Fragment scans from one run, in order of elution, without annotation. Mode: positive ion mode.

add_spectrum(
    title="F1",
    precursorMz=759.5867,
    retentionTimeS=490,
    ms2={81.9487: 38, 94.0609: 43, 123.1039: 32, 137.0681: 41, 151.0727: 40, 214.9745: 31, 215.1525: 35, 226.0390: 34, 270.1768: 33, 292.1590: 55, 296.1254: 47, 313.8785: 34, 319.1189: 36, 321.1558: 34, 332.1738: 41, 334.1173: 33, 386.9517: 45, 424.2117: 37, 425.2977: 35, 428.2334: 32, 438.4003: 32, 472.2642: 34, 473.2682: 36, 517.3201: 33, 535.3256: 46, 554.8732: 32, 589.3403: 36, 634.9110: 35, 647.2775: 39, 647.4468: 100, 648.4581: 67, 689.4894: 45, 751.7473: 31, 756.5386: 43, 757.2909: 37, 757.4875: 95}
)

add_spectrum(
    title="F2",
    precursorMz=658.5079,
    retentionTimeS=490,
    ms2={105.0694: 10, 133.0641: 17, 135.0530: 6, 137.0574: 5, 151.0750: 6, 161.0599: 38, 162.0638: 10, 163.0785: 7, 164.0863: 5, 179.0700: 35, 189.0552: 9, 207.0657: 39, 208.0691: 6, 223.1458: 8, 225.0766: 100, 226.0761: 10, 269.1503: 6, 313.2018: 5, 377.1915: 14, 378.1921: 5, 432.2315: 6, 434.2442: 6, 437.2198: 6, 489.3172: 38, 490.3160: 8, 544.3461: 5, 546.3787: 15, 549.3386: 42, 550.3491: 6, 599.4465: 7, 601.4431: 40, 602.4511: 17, 604.0762: 5, 607.3873: 5, 656.4814: 8, 658.5016: 34}
)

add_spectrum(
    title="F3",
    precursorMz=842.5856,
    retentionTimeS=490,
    ms2={120.8612: 12, 145.0644: 12, 176.1350: 12, 178.1615: 15, 187.0742: 14, 187.0933: 13, 217.0855: 14, 226.9525: 19, 227.1415: 13, 258.7359: 14, 272.1668: 41, 282.1421: 19, 300.1594: 30, 318.1679: 38, 319.1677: 17, 328.1685: 17, 346.1675: 41, 347.1681: 21, 360.3105: 12, 365.1816: 15, 498.2754: 26, 502.3345: 12, 503.4291: 17, 504.3483: 13, 594.4100: 13, 610.4140: 19, 611.4300: 13, 670.4182: 15, 722.5439: 15, 777.5619: 15, 782.5314: 14, 783.5327: 14, 783.5803: 24, 784.5671: 23, 836.6476: 13, 842.5787: 100}
)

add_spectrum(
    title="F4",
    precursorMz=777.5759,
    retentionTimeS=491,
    ms2={110.0870: 13, 111.0161: 10, 117.0990: 10, 150.0885: 11, 157.0732: 15, 157.1207: 10, 200.2142: 11, 208.0370: 10, 221.0753: 15, 238.9968: 11, 249.2144: 9, 262.1406: 13, 279.1252: 10, 357.0640: 9, 369.0866: 9, 391.2821: 10, 393.3083: 15, 409.2554: 14, 417.0145: 14, 431.2577: 14, 440.3432: 10, 445.2991: 10, 504.1964: 10, 516.0863: 14, 544.1332: 10, 551.3425: 10, 575.4498: 11, 583.8931: 11, 676.9590: 10, 688.0392: 11, 696.5174: 10, 728.4869: 10, 745.4577: 10, 774.3096: 10, 774.5913: 14, 777.5696: 100}
)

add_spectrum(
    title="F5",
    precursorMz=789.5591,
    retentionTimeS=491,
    ms2={189.0916: 10, 205.0867: 7, 207.1009: 14, 208.1024: 5, 215.0667: 3, 217.0838: 3, 233.0802: 13, 234.0813: 4, 235.0957: 14, 251.0869: 7, 261.0746: 13, 279.0857: 38, 280.0890: 8, 297.0955: 8, 298.0983: 3, 305.1683: 4, 317.1747: 4, 353.1550: 3, 393.1575: 7, 449.2156: 3, 505.2762: 15, 506.2761: 3, 565.2951: 5, 617.3991: 23, 618.4002: 8, 675.4634: 4, 677.4245: 10, 678.4286: 6, 679.4338: 3, 729.5253: 20, 730.5231: 5, 731.5314: 3, 786.5828: 13, 787.0210: 4, 787.5761: 6, 789.5480: 100}
)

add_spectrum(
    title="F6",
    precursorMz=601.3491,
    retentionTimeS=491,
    ms2={98.9868: 49, 151.1435: 23, 160.8925: 19, 190.1160: 21, 201.1387: 16, 202.1646: 23, 209.0831: 22, 211.1019: 19, 225.1149: 26, 258.1596: 18, 263.1530: 19, 276.1699: 19, 290.1718: 19, 322.2585: 20, 331.2200: 18, 357.1624: 16, 365.2267: 19, 372.1821: 20, 431.2778: 16, 506.3565: 15, 520.0858: 19, 542.7869: 23, 564.3547: 17, 571.8976: 20, 584.3685: 16, 598.2779: 15, 598.3558: 16, 598.4240: 18, 599.2857: 21, 599.3283: 57, 599.3640: 15, 599.7393: 21, 601.3416: 100}
)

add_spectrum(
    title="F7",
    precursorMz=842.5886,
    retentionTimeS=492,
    ms2={107.0529: 32, 162.1293: 32, 177.0869: 42, 199.7748: 35, 226.9552: 32, 227.1441: 44, 227.1741: 32, 235.1078: 57, 254.1531: 32, 272.1636: 58, 279.0678: 33, 279.0899: 46, 282.1454: 58, 283.1439: 39, 297.0985: 38, 300.1605: 90, 301.1673: 40, 318.1681: 93, 346.1653: 52, 347.1683: 62, 360.3264: 31, 364.1798: 38, 386.1601: 40, 446.2313: 32, 498.2809: 54, 503.4282: 37, 509.3129: 31, 509.4470: 31, 558.3234: 65, 610.4078: 40, 670.4301: 75, 671.4321: 31, 710.4526: 34, 782.5446: 100, 783.5604: 66, 839.6174: 35}
)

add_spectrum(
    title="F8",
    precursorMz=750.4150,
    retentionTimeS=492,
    ms2={131.0833: 7, 134.8817: 7, 205.0847: 9, 214.1200: 7, 228.0773: 7, 234.0781: 13, 251.0893: 15, 253.0845: 8, 269.0994: 11, 274.1494: 8, 279.2677: 9, 286.7240: 8, 289.1014: 7, 333.6949: 8, 341.1641: 9, 387.2157: 10, 403.2615: 8, 404.2843: 8, 413.2666: 25, 447.1862: 7, 575.3483: 8, 631.4174: 7, 653.3047: 10, 666.5343: 11, 689.4803: 8, 693.3610: 34, 694.3647: 11, 695.3566: 18, 696.3563: 9, 709.3780: 100, 710.3887: 50, 711.3778: 41, 712.3826: 30, 747.4807: 13, 748.4728: 11, 748.5328: 16}
)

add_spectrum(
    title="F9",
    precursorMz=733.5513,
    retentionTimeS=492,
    ms2={89.0583: 7, 101.0561: 8, 108.0871: 8, 145.0714: 9, 158.0899: 6, 179.0736: 6, 181.0499: 7, 207.1021: 6, 217.1214: 6, 225.0782: 6, 228.1411: 8, 260.9396: 7, 294.1316: 6, 297.1431: 6, 310.9687: 6, 367.2111: 6, 394.4019: 6, 395.2838: 9, 398.3485: 6, 409.4723: 6, 423.4767: 7, 435.3753: 6, 446.3364: 6, 447.3040: 6, 452.4077: 6, 521.3619: 6, 525.3506: 6, 535.4852: 6, 603.4933: 7, 650.4655: 6, 672.6874: 7, 686.4938: 6, 730.4824: 9, 731.0132: 6, 731.4810: 9, 733.5414: 100}
)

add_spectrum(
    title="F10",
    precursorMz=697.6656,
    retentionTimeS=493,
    ms2={107.9628: 7, 141.9384: 8, 149.9638: 9, 166.1221: 8, 176.0685: 6, 184.0643: 8, 195.1015: 8, 213.1481: 9, 223.0586: 10, 226.9534: 6, 228.9292: 7, 234.8451: 6, 267.0038: 7, 276.2986: 6, 311.8570: 6, 333.1966: 7, 341.0233: 8, 344.3990: 9, 344.9644: 6, 350.9640: 7, 355.0574: 8, 359.0186: 7, 359.0258: 7, 359.1545: 7, 359.2186: 7, 360.3231: 100, 361.3283: 29, 364.6711: 7, 394.1920: 7, 395.2557: 8, 468.3051: 6, 471.2514: 6, 553.3538: 9, 681.9532: 8, 683.2377: 6, 695.4445: 11}
)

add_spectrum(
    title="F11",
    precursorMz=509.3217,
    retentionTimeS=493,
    ms2={107.9690: 43, 117.1052: 47, 157.0953: 60, 171.0656: 38, 171.1543: 48, 172.0223: 32, 172.0896: 59, 172.1189: 36, 174.0120: 34, 184.1048: 44, 197.1138: 46, 205.0979: 57, 206.1999: 38, 208.8952: 35, 215.0877: 37, 233.1949: 46, 251.0615: 33, 265.2004: 47, 297.2388: 41, 315.2756: 33, 316.7864: 35, 333.2148: 37, 337.7936: 37, 346.7707: 37, 366.9895: 53, 376.2011: 33, 381.1780: 32, 390.2267: 32, 401.2133: 40, 421.2101: 45, 426.8290: 45, 455.8554: 32, 489.3436: 38, 491.2651: 41, 506.3304: 67, 507.3341: 100}
)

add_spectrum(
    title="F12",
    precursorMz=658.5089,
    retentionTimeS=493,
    ms2={133.0684: 10, 134.0714: 8, 135.1128: 7, 161.0548: 8, 167.1523: 8, 179.0715: 28, 179.1000: 7, 180.0335: 8, 199.1449: 7, 207.0671: 29, 220.0195: 8, 225.0745: 42, 226.0792: 11, 266.1217: 7, 304.1166: 7, 353.1956: 7, 377.1815: 11, 388.3967: 7, 428.3435: 7, 434.2448: 10, 489.3232: 11, 530.4442: 8, 543.3104: 8, 544.3454: 8, 546.3701: 23, 547.3807: 12, 549.3422: 22, 601.4396: 17, 601.4521: 13, 617.6116: 7, 624.9189: 9, 655.4048: 8, 655.5527: 8, 656.4286: 8, 656.5013: 7, 658.4996: 100}
)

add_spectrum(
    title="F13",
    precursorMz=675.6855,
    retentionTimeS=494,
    ms2={97.0657: 15, 97.1028: 25, 100.0726: 14, 107.0871: 24, 109.1017: 19, 110.1002: 9, 111.0818: 24, 111.1170: 25, 114.0919: 32, 121.1007: 28, 123.1144: 9, 124.1210: 10, 128.1073: 16, 135.1181: 34, 139.1100: 10, 142.1220: 33, 149.1318: 20, 156.1391: 18, 163.1436: 28, 165.1655: 9, 170.1550: 19, 177.0858: 9, 177.1589: 9, 184.1707: 10, 198.1882: 9, 205.1969: 11, 209.1877: 11, 212.2007: 10, 247.2436: 20, 303.3035: 30, 320.3333: 14, 321.3145: 45, 322.3262: 9, 338.3399: 100, 339.3436: 18, 340.3570: 12}
)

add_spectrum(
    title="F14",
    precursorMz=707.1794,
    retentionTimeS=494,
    ms2={80.0765: 35, 107.0878: 39, 171.0423: 34, 189.1219: 36, 190.1158: 59, 223.0709: 63, 245.1167: 47, 252.1982: 34, 268.1354: 36, 281.0543: 38, 281.0765: 36, 282.0507: 37, 285.0086: 49, 285.1823: 35, 286.1475: 83, 287.1306: 34, 299.0638: 52, 300.0542: 49, 301.0609: 54, 302.8999: 40, 303.1736: 40, 305.0931: 45, 322.1623: 83, 350.1588: 47, 351.7065: 42, 355.0663: 47, 356.0700: 41, 357.0640: 100, 364.2343: 34, 434.2800: 44, 462.2924: 52, 547.4240: 34, 676.8436: 45, 703.5426: 38, 705.4469: 48, 705.5167: 38}
)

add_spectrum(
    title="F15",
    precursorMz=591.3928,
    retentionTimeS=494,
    ms2={72.8898: 31, 129.9894: 22, 142.0499: 21, 175.0375: 25, 181.9454: 27, 184.8873: 24, 185.0837: 22, 191.1299: 25, 193.0525: 25, 196.0368: 29, 211.0616: 23, 213.0741: 51, 237.0464: 22, 244.7317: 21, 255.8207: 28, 256.2602: 31, 347.1786: 25, 365.1351: 22, 369.1584: 27, 371.2417: 23, 419.1908: 27, 419.2356: 25, 431.2609: 30, 466.7517: 40, 479.2607: 100, 480.2676: 25, 481.2741: 29, 497.2697: 27, 502.7393: 25, 531.3679: 31, 532.3667: 23, 569.4200: 27, 588.4182: 28, 589.3870: 27, 589.4213: 40, 589.6241: 25}
)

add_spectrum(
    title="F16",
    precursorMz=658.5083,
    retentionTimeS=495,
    ms2={94.0665: 8, 143.8489: 8, 147.9549: 8, 151.0773: 15, 165.0516: 8, 179.0683: 25, 189.0553: 13, 197.0860: 8, 204.1758: 8, 207.0618: 42, 208.0688: 11, 225.0743: 79, 226.0846: 13, 243.0889: 8, 323.1413: 9, 337.2053: 8, 377.1959: 11, 394.1684: 9, 434.2553: 10, 437.2011: 12, 489.3065: 8, 495.2668: 13, 496.4180: 8, 539.3328: 10, 546.3802: 27, 547.3807: 14, 549.3428: 11, 591.3797: 12, 600.0166: 8, 601.4305: 18, 602.3248: 8, 608.1859: 9, 611.4789: 8, 638.4953: 8, 656.4759: 12, 658.4988: 100}
)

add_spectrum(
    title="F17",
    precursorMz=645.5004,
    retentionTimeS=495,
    ms2={135.0064: 50, 147.1185: 43, 177.0888: 70, 181.0873: 63, 191.1904: 51, 193.1161: 59, 209.1514: 58, 230.1565: 65, 243.9322: 53, 256.9743: 43, 337.2341: 44, 337.9730: 44, 350.1107: 55, 356.2299: 48, 394.9275: 53, 401.2812: 50, 401.9832: 55, 410.4512: 43, 433.3589: 45, 442.2930: 45, 457.4377: 47, 513.4570: 44, 565.3571: 43, 578.9678: 65, 587.4320: 56, 591.3894: 41, 603.3315: 45, 606.8614: 52, 611.3904: 93, 642.4058: 64, 642.4528: 70, 642.4998: 41, 643.4435: 92, 643.4824: 100, 643.7566: 45, 643.8899: 58}
)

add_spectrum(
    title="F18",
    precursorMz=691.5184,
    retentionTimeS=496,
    ms2={163.1014: 8, 182.0743: 7, 233.0767: 7, 251.0492: 13, 270.1633: 7, 284.2757: 8, 311.1337: 7, 353.1153: 8, 355.1116: 7, 371.2343: 8, 422.2529: 8, 444.2994: 7, 454.1620: 8, 465.2456: 22, 467.2561: 8, 501.3261: 7, 504.3386: 7, 547.4896: 8, 562.3659: 7, 562.9419: 7, 569.7957: 7, 577.1021: 7, 577.2312: 8, 577.3796: 30, 578.3809: 15, 579.3824: 31, 580.3867: 12, 648.3607: 7, 652.9450: 8, 668.4869: 8, 686.1132: 8, 688.7745: 7, 689.1141: 8, 689.4985: 59, 689.9380: 9, 691.5104: 100}
)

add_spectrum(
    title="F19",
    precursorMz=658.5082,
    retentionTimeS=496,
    ms2={81.0932: 9, 98.9761: 8, 105.0647: 8, 113.0277: 9, 133.0652: 11, 133.9794: 9, 136.9398: 8, 137.0936: 15, 139.9890: 8, 151.0427: 8, 151.0741: 8, 153.0531: 12, 161.0546: 8, 165.0568: 9, 179.0722: 13, 181.0821: 8, 186.1278: 8, 206.8466: 8, 207.0663: 19, 208.0731: 8, 216.9221: 9, 221.0898: 10, 225.0754: 68, 251.0523: 9, 264.7795: 8, 434.2591: 17, 437.2155: 11, 489.0889: 9, 489.3072: 10, 546.3748: 47, 547.3837: 8, 549.3345: 30, 550.3367: 9, 601.4310: 22, 633.9626: 8, 658.5007: 100}
)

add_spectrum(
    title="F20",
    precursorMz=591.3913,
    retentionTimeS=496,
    ms2={69.0505: 23, 108.0788: 25, 110.0367: 21, 111.0453: 21, 139.0721: 19, 164.1070: 22, 175.0455: 19, 184.8944: 19, 185.0811: 18, 186.0789: 21, 207.9845: 20, 211.0613: 44, 213.0759: 51, 225.0881: 21, 235.8224: 33, 248.1250: 27, 278.1613: 18, 307.1828: 20, 367.1289: 28, 371.1576: 22, 395.9330: 19, 420.3900: 19, 474.3029: 19, 476.2989: 23, 479.2617: 38, 480.2678: 26, 481.2759: 42, 486.0345: 20, 504.2761: 19, 533.3820: 21, 545.3653: 19, 548.4633: 27, 583.8009: 26, 589.4213: 38, 589.8614: 21, 591.3828: 100}
)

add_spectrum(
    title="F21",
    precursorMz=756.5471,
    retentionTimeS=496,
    ms2={96.0029: 26, 107.0755: 30, 162.1344: 31, 200.1378: 26, 210.1255: 26, 228.1415: 26, 246.1464: 42, 256.1304: 69, 274.1411: 35, 302.1371: 43, 317.1741: 37, 320.1514: 91, 321.1492: 32, 425.1945: 29, 472.2692: 89, 529.3131: 26, 532.2933: 34, 532.3580: 26, 535.3141: 65, 536.3272: 28, 584.3928: 37, 585.3978: 93, 627.5344: 27, 644.4130: 35, 647.4517: 100, 648.4403: 51, 691.5323: 37, 696.3320: 32, 696.5175: 52, 697.5251: 34, 711.3841: 37, 712.3705: 53, 736.1230: 27, 739.6372: 26, 753.5372: 29, 754.9747: 26}
)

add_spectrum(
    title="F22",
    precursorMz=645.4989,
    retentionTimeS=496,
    ms2={107.9691: 18, 121.0142: 18, 131.0833: 17, 151.1141: 21, 177.0551: 18, 177.0900: 34, 183.0640: 19, 194.1216: 15, 196.0954: 19, 197.1140: 18, 227.1261: 17, 232.0538: 20, 236.9216: 16, 308.9154: 17, 337.2351: 24, 359.8531: 19, 390.2979: 16, 401.2058: 16, 417.2252: 15, 436.1896: 20, 441.8778: 16, 444.6602: 18, 447.5145: 17, 475.2700: 17, 497.3767: 17, 513.2365: 19, 515.3578: 16, 535.2918: 17, 604.4520: 19, 614.6383: 23, 626.8865: 17, 642.4271: 27, 642.5529: 20, 643.5251: 17, 643.7490: 17, 645.4930: 100}
)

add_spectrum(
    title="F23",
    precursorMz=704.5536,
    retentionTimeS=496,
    ms2={149.1218: 31, 188.1003: 28, 190.1190: 95, 191.1265: 26, 208.0678: 26, 226.0416: 25, 245.1163: 93, 246.1166: 40, 261.2001: 29, 276.1586: 31, 286.1421: 54, 287.1404: 40, 288.1445: 43, 290.1331: 35, 304.1560: 92, 312.3285: 25, 317.2014: 27, 322.1649: 100, 323.1657: 39, 350.1551: 74, 351.1632: 44, 387.2387: 29, 388.2933: 31, 434.2903: 53, 435.2943: 34, 462.2846: 86, 463.2818: 62, 480.2825: 35, 496.3341: 26, 593.4244: 37, 594.4116: 26, 643.4706: 24, 701.4171: 29, 701.4698: 37, 702.4333: 36, 704.5494: 49}
)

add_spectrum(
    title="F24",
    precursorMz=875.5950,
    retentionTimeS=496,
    ms2={53.9237: 21, 124.0856: 23, 145.1025: 24, 199.0705: 24, 217.1156: 26, 221.0759: 32, 222.0793: 28, 229.1312: 22, 231.0978: 37, 243.0985: 28, 245.0854: 42, 259.0991: 46, 260.1140: 24, 261.1132: 23, 261.2676: 25, 269.0913: 25, 280.1299: 31, 287.0912: 47, 288.0963: 41, 296.1387: 23, 305.0993: 52, 322.1477: 25, 323.1063: 71, 327.2907: 24, 380.1804: 24, 395.9132: 23, 554.3427: 26, 571.3075: 24, 591.3027: 28, 608.4368: 23, 813.6191: 53, 816.5639: 34, 872.6226: 46, 873.6263: 75, 874.0773: 29, 875.5854: 100}
)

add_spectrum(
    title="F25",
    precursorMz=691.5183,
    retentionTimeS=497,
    ms2={159.1001: 7, 186.0818: 7, 205.0844: 12, 206.0946: 7, 207.1073: 7, 245.0747: 7, 247.1073: 7, 249.2079: 7, 262.8530: 9, 265.9599: 6, 270.9721: 9, 306.8900: 8, 331.2564: 8, 353.1250: 7, 353.1384: 8, 355.1727: 7, 397.1858: 7, 447.4433: 7, 465.2437: 17, 467.2500: 9, 487.3258: 7, 522.3308: 7, 523.3275: 8, 553.3033: 7, 569.3354: 6, 577.3775: 22, 578.3616: 7, 579.3873: 10, 580.3930: 17, 581.3644: 6, 587.3992: 7, 635.4373: 6, 664.4951: 8, 688.4565: 8, 689.4981: 44, 691.5088: 100}
)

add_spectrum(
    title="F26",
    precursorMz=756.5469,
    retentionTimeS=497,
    ms2={88.9964: 12, 145.0643: 14, 155.9999: 9, 173.0606: 9, 176.1428: 9, 209.0769: 12, 228.1375: 23, 246.1446: 18, 253.0700: 14, 256.1321: 14, 274.1474: 14, 292.1607: 22, 302.1355: 21, 316.2205: 9, 320.1507: 36, 321.1523: 9, 322.1387: 14, 360.1364: 11, 423.1816: 12, 472.2674: 26, 473.2657: 18, 474.2605: 11, 501.3069: 12, 536.2974: 9, 584.3967: 38, 585.3893: 10, 644.4057: 10, 647.4506: 17, 648.4427: 9, 696.5106: 21, 697.5235: 13, 711.3413: 13, 712.3726: 15, 713.3736: 11, 713.4092: 10, 756.5400: 100}
)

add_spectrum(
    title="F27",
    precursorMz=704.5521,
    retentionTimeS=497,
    ms2={89.9414: 21, 93.0694: 19, 147.1066: 23, 161.0466: 21, 190.1250: 64, 191.1260: 49, 193.0307: 21, 217.1232: 31, 228.1202: 24, 235.0866: 21, 245.1144: 69, 258.1505: 30, 276.1590: 24, 281.1377: 29, 286.1460: 73, 304.1539: 100, 322.1664: 82, 323.1732: 20, 324.1730: 28, 326.1577: 20, 332.1548: 31, 350.1637: 33, 351.1548: 27, 384.6723: 23, 388.2837: 33, 389.2805: 22, 416.2732: 43, 433.9772: 20, 434.2967: 71, 435.2830: 34, 462.2812: 38, 464.2902: 24, 495.2906: 21, 547.4178: 21, 594.3950: 27, 704.5479: 31}
)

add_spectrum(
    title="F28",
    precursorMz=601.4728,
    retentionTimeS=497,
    ms2={63.9010: 29, 98.9841: 27, 124.1167: 26, 129.9907: 33, 139.0816: 33, 147.1767: 28, 159.1252: 26, 191.1082: 33, 203.0401: 33, 207.2190: 31, 210.1171: 26, 215.1641: 34, 233.1771: 30, 250.1703: 33, 256.8089: 28, 285.2768: 31, 293.3438: 25, 309.1291: 33, 322.1674: 32, 328.1622: 100, 329.1681: 25, 363.2859: 27, 387.8995: 28, 434.2924: 26, 447.2581: 25, 545.3871: 26, 553.3502: 26, 575.3635: 28, 592.3733: 28, 592.6591: 36, 598.3757: 33, 598.5281: 26, 599.3188: 34, 599.3665: 27, 599.5692: 63}
)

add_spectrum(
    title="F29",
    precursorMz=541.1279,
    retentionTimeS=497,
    ms2={122.0961: 59, 123.1143: 53, 129.9881: 64, 132.1062: 50, 151.0359: 51, 152.0748: 49, 182.9030: 64, 184.8826: 53, 193.8113: 54, 203.1876: 55, 223.1247: 63, 229.2097: 51, 249.0666: 51, 267.0093: 55, 281.0502: 53, 282.2810: 100, 283.0457: 53, 298.1459: 100, 299.0599: 50, 301.0535: 58, 303.0563: 59, 328.9638: 51, 330.8002: 51, 340.3193: 62, 341.0026: 51, 347.9621: 53, 357.2491: 49, 387.2334: 49, 438.3125: 49, 475.4049: 55, 477.3423: 75, 497.4392: 55, 499.3854: 66, 519.9363: 63, 538.3988: 63, 539.3429: 59}
)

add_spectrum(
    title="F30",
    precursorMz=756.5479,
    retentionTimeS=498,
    ms2={150.0934: 21, 165.0526: 29, 181.0491: 26, 191.0834: 23, 191.1027: 19, 201.1320: 31, 228.1349: 36, 246.1481: 44, 256.1310: 56, 274.1432: 35, 275.1467: 27, 285.1226: 21, 295.1328: 19, 302.1347: 52, 317.1716: 24, 320.1495: 95, 321.1574: 32, 322.1527: 31, 360.1408: 58, 423.1949: 28, 472.2639: 100, 473.2701: 84, 474.2759: 25, 501.3263: 25, 532.2887: 33, 535.3216: 69, 536.3306: 29, 584.3898: 74, 585.3821: 37, 607.8925: 19, 644.4127: 41, 645.4203: 21, 647.4414: 78, 648.4667: 23, 696.5146: 33, 712.3922: 25}
)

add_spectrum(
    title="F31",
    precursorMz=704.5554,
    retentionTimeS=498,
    ms2={134.1247: 14, 157.1031: 15, 161.0778: 20, 188.1048: 15, 190.1228: 44, 191.1274: 14, 217.1270: 35, 226.1208: 25, 226.9495: 20, 236.1345: 14, 240.1303: 15, 242.1144: 24, 244.1596: 14, 245.1189: 30, 246.1140: 50, 258.1489: 16, 263.1293: 19, 269.2124: 15, 277.1367: 15, 280.1519: 22, 286.1456: 41, 287.1449: 29, 304.1555: 55, 304.1964: 15, 322.1630: 100, 323.1647: 20, 350.1624: 43, 368.1655: 30, 417.2889: 17, 434.2936: 91, 435.2988: 33, 462.2866: 33, 546.4130: 32, 547.4342: 14, 645.3638: 16, 678.4561: 21}
)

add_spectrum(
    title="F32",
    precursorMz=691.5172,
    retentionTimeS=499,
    ms2={121.0669: 13, 129.9306: 14, 129.9851: 11, 164.0765: 13, 177.0979: 12, 190.8964: 12, 192.0807: 15, 205.0831: 71, 207.1417: 13, 217.1392: 12, 223.0594: 11, 233.0842: 24, 234.1464: 21, 251.0937: 54, 251.1787: 12, 252.0982: 14, 262.1017: 12, 301.0536: 12, 302.1458: 13, 307.1545: 12, 325.1676: 16, 335.1137: 13, 373.1545: 12, 412.1917: 11, 465.2401: 25, 510.3508: 11, 577.3701: 37, 578.3712: 19, 579.3831: 31, 580.3719: 27, 610.4666: 14, 631.4213: 14, 632.4343: 19, 657.6074: 14, 689.4073: 12, 689.4962: 100}
)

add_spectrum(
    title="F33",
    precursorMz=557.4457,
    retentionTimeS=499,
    ms2={105.0688: 14, 147.0753: 17, 164.1173: 15, 164.1530: 12, 184.8837: 12, 204.1676: 14, 209.9065: 12, 218.0200: 14, 226.9494: 12, 238.1666: 16, 255.2293: 12, 259.2322: 17, 277.1500: 12, 284.1888: 16, 284.2458: 18, 305.1736: 19, 312.3041: 13, 313.1876: 12, 337.1610: 16, 383.3540: 17, 387.2922: 18, 417.2866: 13, 445.2838: 20, 446.2191: 15, 449.2879: 17, 482.7322: 12, 499.4033: 12, 517.3528: 14, 539.5417: 13, 554.4604: 13, 554.8670: 16, 554.8939: 23, 555.3409: 13, 555.3815: 19, 555.8484: 15, 557.4413: 100}
)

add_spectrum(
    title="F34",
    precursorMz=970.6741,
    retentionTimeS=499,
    ms2={121.1041: 36, 168.0777: 39, 199.0723: 31, 207.0586: 31, 208.1024: 37, 319.1756: 31, 323.6573: 40, 326.1710: 100, 335.1219: 31, 336.1615: 48, 344.1898: 31, 351.1138: 42, 354.1627: 53, 372.1765: 57, 377.2073: 31, 382.1862: 35, 400.1738: 49, 410.2382: 38, 418.1912: 54, 419.2667: 41, 449.0404: 40, 475.2574: 37, 581.6826: 35, 585.3750: 37, 739.5043: 32, 740.5116: 36, 799.4955: 57, 850.6189: 57, 853.1231: 31, 858.5272: 36, 859.5530: 45, 861.5615: 41, 864.5786: 36, 910.6418: 59, 912.6458: 35, 967.6832: 55}
)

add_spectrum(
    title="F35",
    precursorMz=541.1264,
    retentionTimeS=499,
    ms2={107.0818: 60, 132.0880: 66, 135.0090: 49, 144.9253: 56, 147.0680: 51, 147.1211: 61, 148.0593: 51, 184.8918: 48, 198.0935: 53, 200.9610: 52, 207.0329: 52, 211.9965: 57, 223.0713: 49, 225.0405: 48, 233.2319: 51, 249.1326: 48, 265.1945: 57, 271.1262: 58, 283.2433: 49, 284.2995: 48, 285.0147: 60, 293.1258: 55, 314.2169: 60, 319.2751: 48, 344.9688: 53, 357.9643: 48, 485.1447: 55, 498.5186: 58, 521.4124: 100, 526.9489: 52, 537.4218: 53, 538.5363: 62, 539.3152: 51, 539.3574: 53, 539.4117: 56, 539.5087: 51}
)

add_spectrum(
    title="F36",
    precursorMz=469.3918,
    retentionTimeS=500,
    ms2={113.0298: 73, 121.0974: 68, 123.0369: 88, 123.1186: 71, 125.1587: 82, 135.1638: 77, 151.1483: 79, 158.9695: 71, 160.0000: 82, 171.0736: 68, 171.1231: 75, 173.1416: 88, 183.0721: 73, 186.0898: 73, 189.1294: 77, 216.1021: 86, 228.1561: 86, 250.0536: 75, 250.8947: 79, 253.0367: 70, 255.0193: 70, 287.0813: 79, 287.1791: 79, 312.2757: 68, 340.2713: 77, 341.3516: 75, 349.4112: 93, 349.9323: 71, 354.2944: 77, 363.1984: 73, 393.2999: 100, 427.3111: 79, 450.2977: 73, 467.2897: 70, 467.4446: 71, 467.5412: 86}
)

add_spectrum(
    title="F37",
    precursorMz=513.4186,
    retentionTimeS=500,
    ms2={106.0851: 71, 107.0714: 65, 113.0319: 71, 135.1152: 56, 148.1197: 59, 156.1365: 59, 160.8622: 54, 182.8567: 60, 184.8862: 63, 188.1153: 65, 194.9599: 65, 199.1367: 74, 203.1761: 56, 205.0756: 72, 207.2160: 75, 269.1664: 69, 273.1057: 66, 275.8227: 60, 278.7923: 56, 279.0682: 56, 285.8147: 59, 287.1723: 59, 301.0844: 56, 317.2049: 59, 334.8047: 54, 363.7781: 59, 374.3085: 59, 429.3208: 69, 431.3191: 57, 462.3336: 59, 471.3600: 60, 475.2830: 57, 492.2543: 71, 510.5060: 81, 511.3174: 100, 511.8171: 76}
)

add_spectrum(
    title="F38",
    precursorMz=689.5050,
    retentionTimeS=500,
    ms2={131.0400: 19, 141.1169: 18, 150.0127: 20, 159.0818: 37, 161.0692: 19, 187.0789: 25, 197.0861: 18, 205.0845: 28, 206.0877: 28, 223.0960: 34, 224.1067: 20, 233.0833: 21, 251.0906: 100, 269.1043: 49, 272.7670: 20, 308.1509: 22, 325.1666: 34, 326.1610: 18, 353.1242: 19, 355.1378: 20, 403.2301: 25, 465.2570: 38, 466.2834: 18, 467.2488: 32, 506.0923: 18, 519.2918: 31, 575.3564: 20, 576.3556: 18, 577.3699: 79, 578.3029: 23, 579.3171: 34, 579.3774: 24, 631.4146: 37, 632.4188: 40, 686.4368: 30, 686.4802: 47}
)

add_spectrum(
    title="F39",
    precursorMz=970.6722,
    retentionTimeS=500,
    ms2={130.0145: 17, 199.0749: 14, 203.0683: 15, 252.1826: 19, 256.0883: 12, 259.2512: 18, 263.0852: 15, 263.1304: 14, 265.1361: 17, 266.1317: 15, 308.1712: 20, 309.1653: 13, 329.1368: 15, 336.1605: 12, 337.1578: 12, 354.1841: 19, 356.1888: 16, 360.1400: 12, 360.2156: 12, 372.1841: 32, 373.1689: 14, 377.1750: 12, 390.7542: 12, 400.1729: 13, 418.1812: 14, 496.3385: 12, 541.8599: 12, 629.4067: 14, 713.4796: 18, 734.9949: 13, 738.4832: 19, 739.5381: 13, 751.5007: 13, 851.5963: 15, 968.1619: 16, 970.6689: 100}
)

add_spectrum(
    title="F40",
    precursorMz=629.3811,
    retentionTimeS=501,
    ms2={133.0641: 59, 139.1144: 85, 151.0432: 65, 161.1349: 57, 166.0915: 100, 189.1403: 44, 204.8078: 56, 215.0296: 50, 270.9752: 50, 285.1791: 51, 293.2039: 46, 296.1866: 72, 324.3520: 71, 342.3378: 59, 348.2292: 46, 384.7813: 65, 386.8337: 49, 387.1586: 59, 412.2034: 49, 425.3586: 63, 464.3129: 99, 489.8330: 60, 520.2446: 49, 549.3680: 44, 563.3386: 51, 576.8679: 82, 595.3508: 72, 609.5615: 56, 618.8891: 60, 626.3553: 66, 627.2253: 68, 627.3779: 47}
)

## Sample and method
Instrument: maXis
Dose: 10 µM
Extract: methanol
Run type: standard
Study: NIH Pharmacologically Active Library
Accession: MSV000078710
